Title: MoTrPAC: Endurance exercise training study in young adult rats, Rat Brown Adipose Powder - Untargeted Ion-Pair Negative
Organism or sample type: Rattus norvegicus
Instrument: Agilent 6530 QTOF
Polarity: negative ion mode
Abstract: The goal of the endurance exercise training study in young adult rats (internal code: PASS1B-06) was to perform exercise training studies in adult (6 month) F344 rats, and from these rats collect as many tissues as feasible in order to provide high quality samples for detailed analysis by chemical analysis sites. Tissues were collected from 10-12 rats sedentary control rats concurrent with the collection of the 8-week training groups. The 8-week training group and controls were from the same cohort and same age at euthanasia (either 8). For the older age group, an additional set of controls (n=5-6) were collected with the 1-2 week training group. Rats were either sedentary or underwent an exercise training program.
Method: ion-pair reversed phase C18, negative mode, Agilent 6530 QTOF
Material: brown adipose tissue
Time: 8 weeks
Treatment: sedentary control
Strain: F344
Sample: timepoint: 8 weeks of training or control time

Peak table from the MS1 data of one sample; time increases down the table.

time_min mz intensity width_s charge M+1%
10.22 143.992 2.7e3 25 - -
10.24 467.182 3.0e3 6 - -
10.24 141.017 2.9e3 28 - -
10.26 124.984 4.8e3 23 - -
10.31 225.927 4.3e3 33 - -
10.31 326.193 3.1e3 38 - -
10.31 422.087 2.1e3 6 - -
10.39 694.130 2.1e3 6 - -
10.41 345.134 7.0e3 5 - -
10.41 161.914 2.5e3 29 - -
10.42 303.084 5.4e3 5 1 12
10.42 325.065 3.4e3 5 - -
10.42 521.984 3.3e3 39 - -
10.42 285.073 2.8e3 5 - -
10.49 493.106 2.3e3 6 - -
10.52 656.831 5.3e3 10 - -
10.54 741.809 4.2e3 23 - -
10.54 826.787 2.6e3 24 - -
10.54 462.067 2.2e3 6 - -
10.54 679.028 2.1e3 7 - -
10.56 600.066 8.9e3 6 1 29
10.56 798.234 8.0e3 5 1 44
10.56 486.876 6.1e3 11 - -
10.56 685.043 5.6e3 6 1 29
10.56 512.115 4.5e3 7 1 29
10.56 883.211 4.2e3 5 1 46
10.56 795.260 4.0e3 5 1 58
10.56 770.021 3.9e3 5 1 39
10.56 231.944 3.7e3 10 - -
10.56 968.188 3.1e3 4 1 37
10.56 854.999 3.1e3 5 - -
10.56 530.036 2.7e3 5 1 53
10.56 896.092 2.3e3 5 - -
10.56 1082.381 2.2e3 4 - -
10.57 316.921 5.1e3 10 - -
10.57 509.139 4.2e3 6 1 27
10.57 594.050 2.8e3 7 1 33
10.57 130.944 2.8e3 9 - -
10.57 1053.166 2.4e3 4 - -
10.57 509.072 2.2e3 5 - -
10.57 764.003 2.2e3 7 - -
10.59 401.899 5.3e3 10 - -
10.59 804.885 3.0e3 11 - -
10.59 565.837 2.8e3 9 - -
10.59 874.110 2.7e3 6 1 33
10.61 443.126 9.8e3 6 1 23
10.61 612.947 8.6e3 11 - -
10.61 571.854 7.0e3 10 - -
10.61 634.930 4.9e3 11 1 28
10.61 719.907 4.6e3 9 1 20
10.61 550.083 3.1e3 3 - -
10.61 465.108 2.8e3 6 - -
10.61 889.863 2.7e3 10 - -
10.61 395.882 2.3e3 12 - -
10.62 347.150 7.2e3 5 1 22
10.62 1047.880 3.4e3 5 1 22
10.62 991.116 2.3e3 3 - -
10.64 877.924 8.4e3 5 1 21
10.64 701.952 5.8e3 5 1 19
10.64 1151.968 5.0e3 6 1 36
10.64 962.902 4.8e3 5 1 35
10.64 786.931 3.6e3 5 - -
10.64 1173.950 3.3e3 6 1 45
10.64 871.907 2.5e3 6 - -
10.64 549.952 2.3e3 7 - -
10.66 1159.060 1.0e4 4 1 30
10.66 1108.004 6.4e3 6 1 38
10.66 1129.986 5.8e3 6 1 39
10.66 782.135 4.3e3 6 1 36
10.66 1086.025 3.9e3 6 1 44
10.66 679.969 3.0e3 6 1 41
10.66 698.984 2.5e3 6 - -
10.66 1195.931 2.4e3 6 - -
10.66 913.008 2.3e3 4 - -
10.67 708.122 5.3e3 5 1 27
10.67 771.118 4.6e3 4 1 28
10.67 793.101 3.5e3 5 1 42
10.67 832.099 2.8e3 8 1 29
10.67 878.080 2.6e3 5 - -
10.71 1061.065 4.2e3 8 1 42
10.72 976.088 9.2e3 9 1 35
10.72 904.105 2.5e3 7 1 36
10.74 828.113 4.1e3 6 1 41
10.74 885.092 3.9e3 7 1 43
10.74 884.076 2.1e3 7 - -
10.76 1035.173 8.9e3 8 1 44
10.76 1057.154 3.7e3 9 1 38
10.76 909.660 2.4e3 5 2 87
10.76 970.070 2.3e3 6 1 35
10.76 1029.158 2.1e3 7 1 43
10.79 621.038 4.6e3 6 1 34
10.79 1146.042 2.5e3 9 - -
10.79 934.188 2.3e3 6 1 39
10.81 482.962 5.5e3 13 - -
10.82 782.134 5.0e3 8 1 42
10.82 638.031 4.9e3 6 1 18
10.82 504.943 2.2e3 10 - -
10.84 401.900 2.2e3 6 - -
10.87 634.931 7.1e3 13 1 16
10.87 755.075 3.9e3 5 1 26
10.87 804.885 3.6e3 18 - -
10.89 719.907 5.2e3 16 - -
10.91 766.067 5.5e3 6 1 39
10.91 549.952 3.3e3 10 - -
10.91 590.954 2.7e3 9 1 31
10.92 624.904 5.1e3 10 - -
10.92 621.920 4.6e3 8 1 18
10.92 1065.898 3.8e3 6 1 30
10.92 561.908 3.6e3 9 1 31
10.92 603.957 3.4e3 7 1 19
10.92 739.203 2.9e3 12 1 33
10.92 1122.895 2.8e3 10 1 33
10.92 1094.898 2.5e3 6 1 24
10.92 1090.887 2.3e3 6 1 35
10.92 824.179 2.2e3 15 - -
10.92 623.927 2.2e3 5 - -
10.92 626.901 2.1e3 11 - -
10.94 1078.930 6.6e3 8 1 35
10.94 606.932 5.7e3 6 1 21
10.94 628.913 4.6e3 8 1 16
10.94 521.008 4.4e3 9 - -
10.94 558.900 4.2e3 9 1 19
10.94 1100.911 4.1e3 8 - -
10.94 1050.934 3.5e3 7 1 48
10.94 1072.916 3.2e3 7 1 32
10.94 1068.903 3.0e3 6 - -
10.94 713.172 2.2e3 6 1 50
10.96 621.911 4.0e3 12 1 21
10.96 713.891 2.5e3 12 - -
10.96 697.925 2.5e3 17 1 30
10.97 907.093 5.8e3 6 1 53
10.97 750.131 2.7e3 7 - -
10.97 941.032 2.1e3 7 1 48
10.99 652.046 1.0e4 6 1 25
10.99 889.863 2.7e3 18 - -
10.99 674.029 2.3e3 7 - -
10.99 812.144 2.1e3 8 - -
11.07 462.192 4.7e3 12 1 28
11.14 401.899 3.8e3 15 - -
11.14 656.832 3.5e3 16 - -
11.14 772.178 2.9e3 6 1 35
11.17 911.766 2.5e3 13 - -
11.17 231.944 2.2e3 16 - -
11.17 996.744 2.2e3 15 - -
11.19 486.877 5.0e3 14 - -
11.21 571.854 4.4e3 15 - -
11.21 379.297 2.4e3 6 - -
11.21 445.266 2.3e3 8 - -
11.22 800.145 1.0e4 5 1 37
11.22 115.921 8.2e3 7 - -
11.22 194.989 5.5e3 8 - -
11.22 395.150 4.9e3 11 1 35
11.22 161.914 4.8e3 10 - -
11.22 131.945 4.8e3 21 - -
11.22 822.126 3.0e3 5 1 77
11.22 826.787 2.8e3 16 - -
11.22 241.011 2.6e3 8 - -
11.24 100.934 6.4e3 35 - -
11.24 126.989 3.5e3 12 - -
11.24 741.810 3.2e3 17 - -
11.24 99.926 2.3e3 11 - -
11.26 1146.067 6.7e3 13 1 47
11.26 1042.223 4.8e3 6 1 57
11.27 63.993 5.1e3 11 - -
11.27 116.928 3.7e3 37 - -
11.27 62.988 3.5e3 9 - -
11.29 1072.677 6.1e3 9 - -
11.30 1097.632 5.3e3 6 2 76
11.30 561.541 4.7e3 7 1 21
11.30 226.995 3.7e3 13 - -
11.32 1127.096 7.6e3 8 1 37
11.32 546.075 6.7e3 6 2 40
11.32 1110.125 3.5e3 7 1 66
11.32 1108.622 2.8e3 7 2 215
11.32 207.012 2.1e3 7 - -
11.34 1104.147 6.6e3 6 2 87
11.34 1131.103 4.5e3 8 1 43
11.34 1153.087 2.8e3 8 1 45
11.34 1115.641 2.7e3 7 1 42
11.34 1126.631 2.4e3 5 - -
11.34 214.181 2.1e3 5 - -
11.35 1014.149 7.8e3 5 1 39
11.35 1149.076 2.8e3 8 - -
11.37 940.620 5.0e3 5 2 64
11.37 1036.131 3.5e3 6 1 34
11.37 951.609 3.5e3 4 2 68
11.37 889.025 2.3e3 6 1 44
11.37 814.087 2.1e3 6 - -
11.39 867.045 3.3e3 5 - -
11.40 1064.996 8.2e3 8 1 31
11.40 999.314 3.1e3 6 1 39
11.42 1149.974 5.4e3 6 1 38
11.42 612.945 2.4e3 11 - -
11.44 1103.142 5.2e3 7 - -
11.45 415.211 3.5e3 6 - -
11.47 399.322 5.0e3 9 1 28
11.47 339.301 3.7e3 6 1 29
11.47 549.168 2.6e3 6 - -
11.49 915.077 7.9e3 6 1 32
11.49 402.297 5.8e3 9 1 20
11.49 1191.990 3.9e3 6 1 29
11.50 852.087 9.3e3 6 1 27
11.50 937.059 8.0e3 6 1 32
11.50 1022.036 6.1e3 6 1 34
11.50 1107.012 4.2e3 6 1 25
11.50 780.122 2.2e3 6 1 30
11.52 1055.347 4.3e3 4 1 43
11.52 1140.325 2.1e3 5 - -
11.54 366.265 9.6e3 6 1 36
11.54 712.124 2.1e3 7 - -
11.55 369.239 2.7e3 6 - -
11.55 882.081 2.3e3 6 - -
11.57 637.287 2.6e3 6 1 39
11.59 866.158 3.3e3 8 1 42
11.60 818.013 4.5e3 8 2 64
11.65 560.591 2.7e3 7 2 61
11.67 1144.170 5.7e3 6 1 46
11.67 1166.150 3.1e3 7 1 37
11.69 477.184 7.3e3 5 1 22
11.69 168.990 6.2e3 6 - -
11.70 259.002 2.4e3 9 - -
11.74 316.921 7.5e3 44 - -
11.74 784.150 7.0e3 6 1 32
11.74 357.312 3.6e3 10 - -
11.79 756.183 3.2e3 7 1 38
11.79 485.335 3.2e3 9 1 31
11.82 725.117 6.3e3 8 2 60
11.84 339.302 9.6e3 8 1 30
11.84 822.133 3.3e3 6 1 46
11.85 571.854 8.0e3 35 - -
11.90 180.990 2.9e3 9 - -
11.92 244.986 4.6e3 10 - -
11.95 741.809 8.2e3 28 - -
11.95 656.832 7.4e3 34 - -
11.95 826.787 5.3e3 32 - -
11.97 343.261 4.3e3 8 1 24
12.02 486.876 9.6e3 35 - -
12.02 911.764 5.4e3 28 - -
12.02 1081.721 4.3e3 21 - -
12.02 357.313 3.2e3 8 1 34
12.04 401.899 6.8e3 38 - -
12.04 996.742 4.9e3 32 1 17
12.04 231.944 4.1e3 42 - -
12.04 880.177 3.1e3 6 1 26
12.05 1166.697 4.1e3 17 - -
12.10 1075.700 3.5e3 6 - -
12.12 432.271 6.5e3 7 - -
12.12 141.017 4.0e3 12 - -
12.14 381.011 6.8e3 12 - -
12.14 468.963 2.1e3 11 - -
12.15 299.007 6.7e3 12 - -
12.15 383.984 4.5e3 13 - -
12.15 858.130 4.2e3 6 1 33
12.15 465.988 3.4e3 11 - -
12.15 539.001 3.1e3 8 - -
12.15 984.707 2.9e3 17 - -
12.17 219.978 8.8e3 12 - -
12.17 374.993 6.0e3 9 - -
12.17 301.981 4.0e3 12 - -
12.17 456.999 3.6e3 7 1 27
12.17 459.971 2.9e3 9 - -
12.17 899.729 2.3e3 18 - -
12.17 380.943 2.2e3 10 - -
12.19 222.953 5.6e3 13 - -
12.19 729.776 4.0e3 11 - -
12.19 559.820 3.5e3 10 - -
12.19 389.865 2.3e3 8 - -
12.19 937.090 2.2e3 6 - -
12.20 310.905 6.5e3 15 - -
12.20 644.797 4.2e3 12 - -
12.20 474.843 3.3e3 9 - -
12.20 723.052 2.6e3 6 - -
12.22 395.882 7.7e3 18 - -
12.22 377.967 3.5e3 9 - -
12.22 814.752 3.3e3 18 - -
12.22 243.900 2.8e3 11 - -
12.22 119.036 2.5e3 9 - -
12.27 389.241 4.4e3 10 - -
12.29 565.837 5.5e3 38 - -
12.29 480.859 4.9e3 23 - -
12.29 848.151 2.4e3 6 - -
12.30 430.330 3.6e3 7 1 32
12.30 1069.684 2.5e3 21 - -
12.30 427.355 2.4e3 6 1 40
12.35 210.150 6.6e3 5 - -
12.35 820.770 5.1e3 38 - -
12.35 905.747 3.8e3 46 - -
12.35 276.994 2.3e3 10 - -
12.37 408.056 4.5e3 6 - -
12.39 735.792 4.9e3 39 - -
12.39 343.260 2.3e3 7 - -
12.40 650.814 5.4e3 36 - -
12.45 872.146 2.7e3 7 1 45
12.47 414.261 8.9e3 6 1 27
12.47 850.165 7.8e3 7 1 47
12.47 924.125 3.6e3 6 - -
12.47 748.154 2.6e3 6 - -
12.47 1088.063 2.6e3 6 - -
12.47 1009.104 2.6e3 6 1 40
12.47 918.109 2.3e3 6 - -
12.47 833.133 2.1e3 7 - -
12.49 1094.078 2.3e3 7 1 47
12.55 479.023 2.1e3 8 - -
12.57 990.724 2.9e3 47 - -
12.57 1160.679 2.4e3 60 - -
12.57 294.984 2.4e3 5 - -
12.57 523.037 2.2e3 8 - -
12.59 531.015 2.8e3 18 - -
12.60 493.028 2.4e3 17 - -
12.64 512.269 4.2e3 6 1 29
12.64 527.033 2.7e3 30 - -
12.64 577.031 2.5e3 20 - -
12.65 484.375 3.4e3 5 1 27
12.65 514.283 2.1e3 9 - -
12.67 454.049 3.1e3 6 - -
12.67 513.021 2.8e3 29 - -
12.67 161.914 2.6e3 41 - -
12.67 1075.702 2.5e3 70 - -
12.67 387.024 2.2e3 48 - -
12.67 451.002 2.2e3 8 - -
12.69 535.028 2.2e3 7 - -
12.72 587.040 2.3e3 8 - -
12.75 471.021 2.1e3 22 - -
12.77 465.020 2.7e3 31 - -
12.77 507.032 2.4e3 24 - -
12.77 637.031 2.3e3 4 - -
12.77 607.042 2.3e3 9 - -
12.79 405.019 2.5e3 22 - -
12.79 479.029 2.4e3 13 - -
12.79 539.027 2.1e3 18 - -
12.80 561.034 3.0e3 8 - -
12.80 497.029 2.9e3 7 - -
12.80 451.021 2.5e3 32 - -
12.82 445.024 2.4e3 13 - -
12.82 419.019 2.3e3 17 - -
12.84 864.180 9.1e3 7 1 32
12.84 469.025 3.9e3 36 - -
12.84 563.025 3.4e3 24 - -
12.84 886.162 3.3e3 8 - -
12.84 511.025 2.6e3 12 - -
12.84 673.036 2.3e3 8 - -
12.84 647.044 2.2e3 11 - -
12.85 501.024 3.2e3 21 - -
12.85 511.031 3.0e3 27 - -
12.85 549.021 2.9e3 11 - -
12.85 477.026 2.8e3 37 - -
12.85 373.012 2.1e3 34 - -
12.87 391.005 2.6e3 20 - -
12.87 431.287 2.3e3 7 - -
12.88 435.016 2.6e3 21 - -
12.88 461.024 2.5e3 11 - -
12.88 425.338 2.4e3 9 - -
12.88 405.014 2.3e3 29 - -
12.88 413.012 2.2e3 15 - -
12.90 513.025 4.0e3 49 - -
12.90 441.006 3.2e3 50 - -
12.90 475.025 2.7e3 26 - -
12.92 527.028 3.3e3 18 - -
12.92 483.025 2.9e3 28 - -
12.92 449.018 2.7e3 54 - -
12.92 443.018 2.4e3 17 - -
12.92 400.246 2.1e3 4 - -
12.93 423.010 3.7e3 45 - -
12.93 509.030 3.4e3 19 - -
12.93 557.031 2.8e3 20 - -
12.93 687.043 2.2e3 8 - -
12.95 437.018 2.6e3 22 - -
12.95 665.032 2.3e3 14 - -
12.97 555.024 3.1e3 11 3 89
12.97 649.034 2.6e3 22 - -
12.97 635.040 2.6e3 24 - -
12.97 435.011 2.6e3 11 - -
12.97 621.043 2.4e3 10 - -
12.98 565.035 3.9e3 17 - -
12.98 577.034 3.8e3 23 1 57
12.98 501.019 3.8e3 42 1 42
12.98 585.036 2.9e3 10 - -
12.98 683.041 2.6e3 20 - -
12.98 427.015 2.3e3 25 - -
13.00 558.328 6.7e3 5 1 31
13.00 428.277 4.4e3 6 - -
13.00 561.032 4.4e3 22 - -
13.00 567.031 3.1e3 16 - -
13.00 491.024 2.9e3 30 - -
13.00 440.226 2.7e3 4 - -
13.00 461.017 2.7e3 36 - -
13.00 769.037 2.5e3 15 - -
13.00 711.041 2.2e3 15 - -
13.00 938.139 2.1e3 8 - -
13.00 389.006 2.1e3 15 - -
13.02 497.018 3.4e3 7 - -
13.02 573.036 3.2e3 28 - -
13.02 481.020 3.2e3 44 - -
13.02 495.027 3.0e3 41 - -
13.02 489.018 3.0e3 21 - -
13.02 437.021 2.7e3 14 - -
13.02 421.010 2.6e3 39 - -
13.03 455.015 3.9e3 50 - -
13.03 465.017 3.4e3 22 - -
13.05 467.016 3.2e3 51 - -
